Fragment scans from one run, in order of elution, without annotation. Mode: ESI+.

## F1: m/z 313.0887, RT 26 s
	74.888 5.54
	84.081 9.16
	130.087 5.74
	146.913 5.94
	313.088 100.00

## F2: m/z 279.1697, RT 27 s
	84.081 38.45
	85.065 6.03
	94.065 7.02
	130.086 27.93
	204.042 7.04
	233.128 6.97
	279.168 100.00

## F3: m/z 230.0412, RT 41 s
	62.897 5.53
	71.999 6.15
	84.960 28.88
	97.996 6.85
	102.970 8.95
	160.997 6.51
	167.070 100.00
	168.073 11.44
	184.043 14.62
	192.911 26.88

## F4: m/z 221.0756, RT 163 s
	62.982 20.53
	84.959 7.10
	90.977 5.65
	120.987 69.92
	162.068 6.37
	221.077 100.00

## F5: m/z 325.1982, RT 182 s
	81.034 8.17
	181.050 13.06
	279.076 55.22
	282.810 6.38
	297.086 27.66
	325.198 100.00

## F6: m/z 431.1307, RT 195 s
	51.061 5.55
	78.958 6.29
	261.042 100.00
	413.126 11.25
	431.132 45.36

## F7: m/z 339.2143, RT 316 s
	53.572 4.59
	75.325 5.28
	77.726 4.52
	84.531 5.20
	86.682 5.24
	130.130 6.70
	151.380 5.80
	294.605 6.27
	339.214 100.00

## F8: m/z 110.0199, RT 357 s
	67.055 8.98
	72.937 19.26
	77.999 6.22
	87.004 100.00
	90.948 8.09
	96.009 8.14

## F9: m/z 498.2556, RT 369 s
	50.951 5.14
	78.023 6.15
	88.065 5.75
	124.938 13.31
	132.155 6.58
	167.980 51.22
	202.093 6.90
	307.919 6.54
	380.392 6.48
	437.204 100.00
	498.256 35.16

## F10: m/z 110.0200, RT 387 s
	67.054 10.81
	69.045 4.39
	72.937 17.70
	77.999 5.52
	86.007 4.46
	87.004 100.00
	90.948 8.73
	96.009 13.37

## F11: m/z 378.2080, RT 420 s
	113.002 4.41
	194.842 5.18
	335.166 39.60
	337.182 100.00
	338.186 7.26
	355.193 55.86
	356.194 5.34

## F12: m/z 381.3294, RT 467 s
	60.980 4.57
	83.048 5.45
	129.048 24.26
	145.043 12.30
	200.789 5.47
	287.973 6.57
	363.319 9.27
	372.694 7.42
	381.330 100.00

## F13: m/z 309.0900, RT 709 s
	90.977 16.50
	227.035 13.09
	228.019 8.50
	229.015 13.32
	268.061 100.00
	269.064 6.67
	309.088 10.26

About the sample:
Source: Homo sapiens
MS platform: Q Exactive
This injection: material: stool; treatment: sleep restriction/sleep loss; extract: ethanol-water (9:1); method: C18 reverse phase, positive mode, Q Exactive; time: visit 1
Study: ONR Primary - Stool
